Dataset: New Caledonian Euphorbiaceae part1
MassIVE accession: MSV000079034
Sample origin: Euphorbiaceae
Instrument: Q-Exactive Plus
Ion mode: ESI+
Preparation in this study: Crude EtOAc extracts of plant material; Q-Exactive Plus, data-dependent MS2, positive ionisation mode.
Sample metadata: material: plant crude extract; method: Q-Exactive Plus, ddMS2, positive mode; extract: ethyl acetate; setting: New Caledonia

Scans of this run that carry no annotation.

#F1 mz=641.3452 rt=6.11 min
641.3452: 999 | 341.1725: 652
342.1760: 82 | 189.0056: 51
185.0106: 20 | 174.9903: 19
203.0215: 19

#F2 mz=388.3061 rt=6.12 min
132.0657: 999 | 86.0606: 420
58.0659: 145 | 102.0553: 90
130.0501: 43 | 88.0398: 39
118.0503: 33 | 133.0692: 29
104.0711: 29 | 72.0449: 22
116.0711: 21 | 74.0607: 21

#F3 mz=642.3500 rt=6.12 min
341.1725: 999 | 642.3486: 925
342.1758: 313

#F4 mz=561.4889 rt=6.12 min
95.0859: 999 | 81.0704: 925
67.0548: 597 | 109.1014: 570
69.0705: 422 | 83.0860: 337
97.1015: 283 | 123.1170: 264
121.1012: 249 | 135.1166: 247
107.0858: 206 | 57.0706: 190
93.0702: 173 | 55.0549: 169
173.1324: 163 | 119.0858: 155
149.1324: 151 | 133.1013: 141
137.1323: 141 | 159.1167: 129
145.1010: 119 | 147.1168: 115
307.2634: 113 | 71.0862: 107
151.1478: 101 | 165.1635: 100
131.0854: 92 | 79.0547: 92

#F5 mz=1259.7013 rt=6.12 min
641.3448: 999 | 642.3478: 215
341.1723: 175

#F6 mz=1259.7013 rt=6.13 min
641.3454: 999 | 642.3484: 566
341.1725: 219 | 643.3510: 72
342.1759: 52

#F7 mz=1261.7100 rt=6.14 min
642.3483: 999 | 641.3452: 762
643.3511: 327 | 341.1724: 234
342.1757: 110 | 644.3528: 28

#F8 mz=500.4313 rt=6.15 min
60.0451: 999 | 244.1907: 742
226.1801: 390 | 282.2791: 252
74.0606: 151 | 300.2894: 122
95.0859: 107 | 81.0705: 94
83.0860: 84 | 230.1756: 81
69.0706: 76 | 245.1934: 68
264.2686: 67 | 57.0705: 63
56.0501: 60 | 97.1018: 59
109.1012: 57 | 182.1537: 56
434.3992: 54 | 482.4213: 52
67.0549: 47 | 227.1823: 45
224.1644: 44 | 270.2796: 43
242.1754: 43 | 107.0860: 43
446.4016: 43 | 71.0860: 39

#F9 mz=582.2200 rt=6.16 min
255.1015: 999 | 256.1058: 348
269.1170: 196 | 227.1065: 162
283.0963: 139 | 241.1222: 93
284.1017: 83 | 285.1110: 74
270.1201: 56 | 257.1108: 44
228.1100: 33 | 242.1255: 25
241.0859: 24

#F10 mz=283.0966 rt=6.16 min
255.1014: 999 | 240.0779: 261
283.0964: 259 | 256.1048: 108
241.0826: 36 | 227.1062: 25

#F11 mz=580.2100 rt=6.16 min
255.1015: 999 | 269.1171: 235
256.1089: 179 | 283.0964: 158
227.1066: 123 | 241.1222: 102
285.1119: 54 | 298.1198: 52
284.1039: 49

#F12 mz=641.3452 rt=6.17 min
641.3454: 999 | 341.1725: 632
342.1754: 98 | 296.1752: 38

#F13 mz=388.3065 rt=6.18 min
102.0553: 999 | 86.0605: 854
84.0449: 777 | 132.0656: 699
388.3060: 628 | 340.2845: 616
353.2922: 543 | 57.0706: 529
118.0500: 466 | 114.0552: 425
71.0862: 395 | 95.0859: 394
69.0705: 308 | 81.0704: 304
72.0450: 291 | 74.0606: 280
83.0860: 278 | 85.1017: 244
370.2951: 240 | 67.0549: 224
294.2785: 216 | 58.0658: 213
109.1015: 209 | 97.1015: 187
98.0604: 170 | 158.0812: 170
56.0501: 156 | 70.0657: 148

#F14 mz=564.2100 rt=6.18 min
269.1171: 999 | 241.1222: 538
255.1015: 315 | 295.0963: 306
270.1205: 304 | 253.1220: 179
242.1257: 140 | 296.0998: 109
256.1053: 103 | 281.1171: 102
283.0959: 67 | 254.1251: 54
227.1061: 44 | 267.1016: 40
535.2089: 37 | 252.1143: 33
282.1201: 30 | 239.1061: 30
268.1070: 29 | 536.2156: 25
209.0962: 24 | 241.0877: 24
238.0986: 20 | 263.0542: 20

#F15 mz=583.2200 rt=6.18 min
256.1051: 999 | 255.1015: 997
257.1088: 267 | 270.1203: 192
269.1170: 181 | 227.1066: 174
284.1005: 168 | 228.1099: 149
283.0962: 124 | 285.1090: 115
242.1254: 98 | 241.1219: 93
286.1149: 67 | 271.1234: 46
258.1138: 31 | 241.0851: 27
268.1043: 26 | 229.1122: 24
242.0893: 24 | 299.1248: 23
224.0803: 23

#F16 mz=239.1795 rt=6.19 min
169.1011: 999 | 183.1167: 918
239.1794: 706 | 197.1324: 580
131.0855: 486 | 145.1011: 437
95.0859: 364 | 155.0855: 329
157.1011: 257 | 109.1014: 236
143.0855: 193 | 197.0597: 182
210.1402: 148 | 212.0831: 137
81.0703: 134 | 211.1479: 127
69.0705: 122 | 55.0549: 120
83.0860: 119 | 184.1201: 114
170.1045: 106 | 171.1167: 95
105.0700: 84 | 119.0856: 77
196.1248: 69 | 198.1357: 66
211.0753: 65 | 159.1164: 59

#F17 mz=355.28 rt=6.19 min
81.0704: 999 | 95.0859: 937
109.1014: 697 | 67.0548: 526
121.1014: 496 | 69.0705: 492
83.0860: 441 | 97.1015: 399
123.1169: 389 | 308.8998: 326
93.0702: 300 | 57.0706: 296
107.0857: 295 | 149.1324: 288
135.1169: 260 | 245.2259: 247
55.0549: 240 | 161.1322: 239
147.1169: 232 | 133.1012: 229
175.1476: 217 | 163.1484: 214
119.0856: 213 | 263.2379: 197
137.1321: 149 | 71.0860: 142
79.0548: 130 | 189.1635: 123

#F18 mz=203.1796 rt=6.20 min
203.1794: 999 | 95.0859: 532
147.1168: 442 | 109.1014: 386
107.0858: 319 | 133.1012: 223
105.0702: 219 | 119.0857: 186
81.0704: 173 | 161.1324: 172
121.1013: 169 | 93.0702: 136
175.1481: 104 | 123.1170: 69
69.0705: 58 | 67.0548: 38
91.0546: 35 | 148.1199: 33
135.1168: 29 | 110.1047: 27
96.0891: 26 | 84.9602: 26
134.1046: 22 | 108.0893: 20
79.0546: 20 | 83.0860: 17
55.0550: 16 | 176.1511: 15

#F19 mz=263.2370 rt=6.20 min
81.0703: 999 | 95.0858: 983
109.1013: 642 | 67.0548: 638
248.0313: 354 | 123.1169: 281
245.2259: 271 | 121.1013: 261
263.2367: 250 | 133.1010: 247
93.0702: 239 | 107.0857: 218
69.0705: 208 | 57.0705: 199
161.1324: 199 | 83.0860: 197
147.1167: 163 | 119.0856: 159
135.1167: 151 | 79.0546: 139
97.1014: 128 | 55.0549: 125
149.1324: 115 | 97.0650: 113
105.0702: 111 | 91.0546: 110
71.0861: 110 | 175.1477: 107

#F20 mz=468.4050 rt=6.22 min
60.0451: 999 | 282.2792: 345
300.2898: 212 | 212.1645: 193
93.0703: 136 | 95.0859: 129
114.0915: 84 | 135.1169: 83
107.0860: 81 | 133.1012: 77
270.2785: 72 | 74.0607: 61
81.0704: 58 | 264.2686: 55
109.1017: 53 | 252.2685: 49
56.0501: 45 | 283.2834: 44
83.0860: 39 | 121.1013: 39
57.0706: 36 | 69.0705: 35
301.2912: 33 | 423.3280: 33
67.0548: 32 | 468.4081: 32
71.0860: 31 | 194.1542: 31

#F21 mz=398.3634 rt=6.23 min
60.0451: 999 | 144.1383: 371
280.2633: 174 | 81.0704: 125
95.0859: 122 | 298.2737: 80
69.0704: 80 | 67.0548: 76
83.0861: 64 | 109.1014: 59
121.1013: 49 | 74.0605: 48
98.0605: 48 | 57.0706: 43
97.1015: 42 | 93.0703: 42
107.0856: 39 | 133.1012: 37
123.1167: 35 | 56.0502: 34
55.0549: 34 | 71.0861: 32
72.0449: 32 | 262.2534: 32
250.2530: 30 | 119.0856: 29
135.1169: 28 | 79.0547: 25

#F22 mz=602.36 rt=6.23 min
261.1484: 999 | 262.1518: 229
225.1273: 199 | 267.1379: 174
183.1169: 95 | 199.1118: 85
157.1011: 62 | 468.3023: 53
185.0962: 49 | 268.1418: 48
165.1273: 44 | 226.1307: 43
197.1325: 41 | 239.1433: 38
213.1270: 36 | 283.1703: 35
95.0859: 34 | 119.0856: 34
123.0808: 33 | 171.1169: 33
199.1481: 32 | 133.1010: 30
469.3086: 30 | 197.0961: 30
121.1013: 29 | 81.0703: 28
143.0857: 28 | 173.0961: 27

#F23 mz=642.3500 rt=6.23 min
642.3484: 999 | 323.1619: 429
341.1725: 196 | 324.1652: 114
342.1767: 68 | 253.1200: 54
381.2030: 44 | 297.1468: 36
325.1388: 30 | 294.1487: 16
254.1247: 15 | 340.1649: 14

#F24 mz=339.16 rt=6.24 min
116.9722: 999 | 174.9900: 908
189.0057: 793 | 173.0108: 731
177.0057: 526 | 158.9950: 431
145.0159: 368 | 116.9845: 239
131.0003: 230 | 140.0004: 222
293.1258: 218 | 185.0110: 172
275.1151: 167 | 203.0212: 146
143.0002: 139 | 170.9952: 137
187.0264: 136 | 191.0215: 130
199.0266: 123 | 167.0365: 113
155.0366: 105 | 115.9645: 94
157.0160: 91 | 181.0525: 90
311.1358: 88 | 128.0004: 85
245.0687: 78 | 162.9897: 73

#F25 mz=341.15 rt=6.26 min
118.9675: 999 | 176.9853: 893
191.0010: 789 | 175.0057: 690
179.0009: 566 | 267.1379: 497
160.9903: 479 | 147.0110: 372
132.9957: 303 | 225.1273: 284
118.9801: 281 | 141.9958: 246
116.9721: 215 | 295.1219: 189
187.0063: 179 | 205.0173: 177
277.1106: 172 | 193.0166: 155
63.9549: 154 | 201.0220: 151
189.0220: 149 | 144.9953: 139
172.9900: 136 | 165.0911: 127
157.0320: 125 | 174.9904: 124
113.9637: 114 | 189.0052: 110

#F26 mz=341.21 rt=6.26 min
341.2063: 999 | 118.9675: 735
176.9853: 696 | 191.0008: 593
175.0062: 500 | 179.0008: 386
160.9903: 322 | 267.1379: 309
147.0111: 266 | 132.9956: 190
118.9801: 189 | 225.1273: 179
141.9959: 167 | 295.1208: 154
116.9722: 139 | 277.1102: 123
193.0163: 120 | 144.9956: 120
174.9900: 112 | 187.0059: 104
189.0218: 102 | 205.0164: 101
113.9639: 97 | 159.0111: 83
172.9904: 82 | 159.9694: 82
201.0217: 81 | 169.0316: 81

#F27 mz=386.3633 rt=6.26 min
60.0451: 999 | 74.0606: 294
130.1228: 185 | 282.2793: 172
144.1383: 152 | 130.0865: 152
268.2633: 107 | 95.0860: 81
300.2898: 80 | 81.0704: 63
57.0706: 60 | 286.2743: 56
56.0502: 52 | 83.0861: 52
69.0705: 51 | 71.0862: 49
67.0548: 45 | 270.2793: 43
97.1017: 42 | 109.1017: 40
264.2690: 39 | 256.2635: 39
112.0761: 32 | 85.1017: 29
121.1015: 28 | 270.1224: 28
252.2688: 27 | 55.0549: 27

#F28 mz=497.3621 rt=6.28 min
229.1950: 999 | 121.1013: 641
133.1011: 639 | 109.1014: 548
95.0859: 536 | 135.1168: 473
175.1483: 444 | 161.1324: 436
189.1636: 410 | 187.1478: 369
149.1322: 319 | 391.3348: 314
147.1165: 311 | 107.0857: 310
201.1638: 300 | 119.0857: 285
123.1169: 275 | 173.1323: 253
215.1791: 235 | 81.0704: 232
203.1793: 223 | 159.1166: 212
93.0704: 205 | 241.1956: 203
255.2102: 201 | 163.1478: 199
497.3636: 190 | 243.2103: 186

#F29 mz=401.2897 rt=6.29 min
57.0706: 999 | 71.0861: 937
97.0287: 806 | 95.0859: 756
85.1016: 615 | 81.0703: 429
83.0860: 410 | 109.1015: 387
69.0704: 239 | 283.2627: 208
99.0443: 204 | 127.0391: 189
67.0549: 187 | 97.1015: 186
123.1169: 162 | 63.8980: 110
109.0284: 101 | 137.1326: 94
81.0339: 93 | 55.0549: 83
69.0341: 82 | 63.9019: 74
239.2368: 63 | 111.1170: 53
99.1170: 46 | 71.0495: 41
96.0890: 39 | 72.0895: 26

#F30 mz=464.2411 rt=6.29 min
464.2408: 999 | 308.1645: 317
348.1569: 242 | 330.1461: 147
309.1679: 52 | 326.1741: 38
266.1167: 36 | 349.1606: 35
268.1327: 28 | 202.0866: 26
331.1487: 25 | 176.0706: 24
188.0704: 23 | 338.1363: 20
256.1336: 17 | 216.1011: 13
95.0859: 13 | 284.1297: 12

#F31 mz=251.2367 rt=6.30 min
95.0858: 999 | 81.0703: 585
169.1585: 519 | 109.1014: 423
67.0548: 374 | 57.0342: 352
71.0861: 328 | 57.0705: 324
69.0704: 247 | 121.1012: 173
83.0860: 166 | 55.0549: 135
97.1015: 132 | 251.2365: 110
93.0703: 109 | 79.0547: 80
85.0652: 75 | 135.1166: 74
141.1273: 68 | 151.1480: 68
123.1168: 63 | 96.0890: 62
107.0858: 54 | 170.1617: 49
71.0497: 41 | 99.0808: 37
229.0744: 34 | 183.1744: 34

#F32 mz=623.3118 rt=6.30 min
294.1486: 999 | 312.1591: 470
162.0548: 118 | 295.1519: 117
252.1016: 115 | 174.0548: 53
313.1625: 51 | 202.0860: 40
254.1173: 37 | 188.0705: 36
121.1012: 26 | 214.0862: 23
242.1176: 23

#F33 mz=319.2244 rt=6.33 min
319.2249: 999 | 60.0451: 143
229.8517: 76 | 57.0706: 59

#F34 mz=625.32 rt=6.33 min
295.1522: 999 | 294.1489: 890
313.1628: 460 | 312.1595: 401
296.1551: 194 | 162.0550: 190
252.1019: 150 | 253.1052: 130
314.1654: 88 | 174.0549: 85
163.0584: 65 | 202.0865: 58
188.0706: 50 | 121.1014: 47
254.1179: 36 | 175.0584: 34
203.0899: 31 | 214.0867: 30
255.1212: 29 | 242.1174: 27
189.0741: 25 | 243.1208: 23

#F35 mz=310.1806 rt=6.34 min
230.1178: 999 | 310.1803: 470
188.0708: 363 | 81.0705: 237
231.1212: 97 | 202.0865: 92
242.1177: 72 | 254.1178: 64
69.0706: 40 | 109.1015: 28
123.1169: 26 | 189.0739: 25

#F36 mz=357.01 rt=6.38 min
357.0108: 999 | 341.9872: 93
313.9919: 42 | 63.9935: 17
320.0441: 14 | 322.0415: 13
340.9937: 12 | 342.9913: 7
312.9962: 6 | 314.9962: 5

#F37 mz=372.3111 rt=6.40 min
98.0604: 999 | 354.3003: 875
306.2791: 702 | 84.0449: 633
324.2897: 611 | 116.0708: 493
88.0762: 295 | 86.0605: 277
355.3036: 145 | 102.0554: 117
276.2686: 107 | 70.0657: 107
307.2825: 106 | 325.2932: 92
114.0551: 86 | 124.0761: 83
56.0503: 78 | 278.2839: 76
83.0860: 75 | 97.1015: 68
95.0859: 67 | 74.0606: 66
81.0704: 64 | 128.0708: 63
57.0706: 61 | 69.0704: 60
100.0762: 60 | 71.0860: 53

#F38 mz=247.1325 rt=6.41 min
247.1325: 999 | 229.1220: 283
219.1375: 185 | 201.1270: 136
173.1322: 102 | 123.0804: 63
85.0652: 60 | 163.0751: 47
125.0598: 41 | 95.0858: 40
230.1251: 39 | 183.1164: 34
201.1631: 31 | 107.0856: 30
67.0546: 29 | 145.1010: 25
121.1012: 23 | 119.0856: 23
159.0801: 22 | 133.1012: 21
187.1120: 21 | 203.1062: 21
131.0855: 21 | 81.0701: 20
157.1012: 20 | 159.1165: 20
202.1310: 19 | 187.0752: 19

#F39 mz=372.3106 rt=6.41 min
98.0604: 999 | 84.0449: 661
354.3002: 630 | 306.2790: 599
116.0708: 494 | 324.2895: 482
88.0761: 346 | 355.3035: 307
86.0605: 286 | 307.2824: 256
325.2929: 202 | 102.0553: 139
70.0657: 115 | 276.2684: 113
114.0551: 92 | 99.0636: 86
124.0758: 85 | 278.2842: 81
69.0705: 80 | 83.0860: 77
95.0859: 74 | 56.0502: 74
128.0707: 73 | 81.0704: 73
57.0706: 68 | 100.0760: 65
97.1015: 64 | 74.0606: 63

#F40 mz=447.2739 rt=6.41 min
247.1329: 999 | 105.0338: 168
248.1363: 118 | 123.0806: 26
229.1223: 24 | 63.9460: 23

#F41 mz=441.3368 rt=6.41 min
95.0859: 999 | 137.1325: 724
81.0704: 703 | 109.1014: 546
123.1170: 507 | 121.1014: 388
187.1483: 351 | 135.1169: 327
107.0858: 321 | 133.1012: 320
105.0338: 310 | 69.0705: 308
119.0857: 296 | 147.1169: 254
189.1637: 230 | 161.1325: 226
191.1794: 223 | 83.0861: 216
149.1325: 206 | 159.1167: 205
203.1793: 177 | 93.0703: 177
67.0549: 172 | 173.1323: 171
105.0702: 170 | 57.0706: 150
215.1430: 147 | 163.1481: 145

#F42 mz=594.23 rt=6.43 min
269.1171: 999 | 297.1120: 860
298.1194: 620 | 255.1015: 204
299.1243: 71 | 309.1118: 70
60.0451: 62 | 241.1220: 61
270.1218: 51 | 283.0965: 43
254.0941: 32 | 95.0860: 27
197.0802: 24 | 256.1066: 23

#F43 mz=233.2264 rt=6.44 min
121.1012: 999 | 135.1168: 793
81.0703: 602 | 95.0858: 564
67.0548: 534 | 93.0702: 386
107.0858: 298 | 233.2261: 273
149.1323: 231 | 79.0547: 223
109.1014: 201 | 69.0704: 122
83.0859: 100 | 151.1479: 85
122.1047: 79 | 136.1201: 61
55.0549: 59 | 137.1324: 57
123.1170: 55 | 57.0705: 50
191.1794: 49 | 163.1479: 46
97.1015: 44 | 165.1636: 35
96.0892: 31 | 82.0737: 30
177.1638: 28 | 71.0860: 23

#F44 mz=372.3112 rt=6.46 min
98.0604: 999 | 354.3003: 899
116.0708: 782 | 306.2790: 725
88.0761: 716 | 84.0448: 627
324.2895: 603 | 86.0605: 309
102.0553: 195 | 70.0658: 150
355.3038: 149 | 307.2831: 128
114.0552: 120 | 283.2626: 103
276.2685: 103 | 95.0859: 101
83.0859: 94 | 57.0706: 93
278.2828: 93 | 311.2951: 90
74.0606: 89 | 69.0705: 85
81.0704: 84 | 56.0502: 83
124.0758: 78 | 71.0862: 77
106.0867: 76 | 109.1014: 72

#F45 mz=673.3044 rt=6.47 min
308.1644: 999 | 326.1749: 239
309.1678: 112 | 266.1172: 93
176.0707: 62 | 268.1330: 44
188.0705: 38 | 202.0860: 36
216.1020: 36 | 294.1487: 31
256.1336: 31 | 327.1781: 29

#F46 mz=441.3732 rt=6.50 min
109.1014: 999 | 95.0859: 961
107.0858: 702 | 121.1013: 617
81.0704: 594 | 165.0909: 482
123.1169: 399 | 133.1011: 383
135.1168: 370 | 125.0962: 353
119.0858: 337 | 147.1168: 335
161.1327: 334 | 105.0337: 322
203.1795: 307 | 69.0704: 307
149.1324: 289 | 102.0915: 283
189.1640: 277 | 163.1480: 240
121.0287: 231 | 159.1169: 228
93.0704: 226 | 137.1325: 220
121.0647: 210 | 175.1483: 208
177.1637: 201 | 83.0861: 200

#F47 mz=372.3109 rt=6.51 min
116.0707: 999 | 88.0760: 738
98.0603: 699 | 84.0448: 469
306.2788: 409 | 354.2999: 394
324.2893: 313 | 86.0604: 241
355.3031: 198 | 307.2820: 146
325.2924: 131 | 102.0552: 112
70.0657: 103 | 114.0551: 96
117.0741: 74 | 74.0606: 73
276.2681: 71 | 56.0501: 70
81.0703: 65 | 99.0634: 62
69.0704: 60 | 95.0858: 59
72.0449: 56 | 83.0859: 55
57.0705: 54 | 128.0706: 53
124.0757: 53 | 58.0658: 50

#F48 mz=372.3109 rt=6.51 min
116.0708: 999 | 98.0604: 753
88.0761: 704 | 354.3000: 539
306.2789: 447 | 324.2894: 420
84.0449: 416 | 86.0604: 244
102.0552: 104 | 70.0658: 103
114.0550: 93 | 355.3040: 92
276.2680: 67 | 307.2824: 65
128.0706: 65 | 83.0860: 61
95.0859: 59 | 325.2922: 55
74.0606: 55 | 69.0706: 53
72.0449: 53 | 124.0759: 52
56.0501: 52 | 100.0760: 51
278.2854: 49 | 294.2790: 47
57.0706: 46 | 97.1015: 44

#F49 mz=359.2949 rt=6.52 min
109.1014: 999 | 95.0859: 750
121.1013: 539 | 107.0858: 459
135.1167: 449 | 133.1012: 377
81.0704: 352 | 123.1169: 338
127.1117: 322 | 147.1168: 316
119.0857: 306 | 189.1638: 292
93.0703: 277 | 69.0704: 252
161.1324: 248 | 229.1950: 243
173.1324: 234 | 149.1324: 194
85.0652: 193 | 91.0545: 191
187.1479: 186 | 203.1790: 185
113.0965: 182 | 83.0861: 180
137.1326: 163 | 163.1484: 161
159.1169: 152 | 177.1638: 148

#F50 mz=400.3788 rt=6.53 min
60.0451: 999 | 144.1382: 353
282.2790: 266 | 300.2896: 136
270.2791: 72 | 74.0606: 64
57.0706: 63 | 264.2687: 55
83.0860: 55 | 95.0858: 52
69.0705: 47 | 252.2687: 46
56.0502: 45 | 81.0704: 43
71.0861: 43 | 97.1015: 36
283.2840: 35 | 67.0549: 29
63.9546: 29 | 85.1018: 27
142.1226: 25 | 109.1014: 25
55.0549: 24 | 254.2842: 23
93.0704: 21 | 121.1013: 21

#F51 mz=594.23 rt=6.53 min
255.1015: 999 | 312.1355: 800
283.0968: 759 | 269.1171: 378
311.1277: 182 | 283.1319: 108
313.1400: 105 | 227.1066: 94
284.1000: 75 | 297.1121: 69
295.0963: 68 | 279.1018: 44
256.1059: 41 | 270.1204: 37
241.1221: 32 | 251.1064: 27
281.1176: 26 | 253.1227: 25
298.1190: 22 | 63.9172: 21
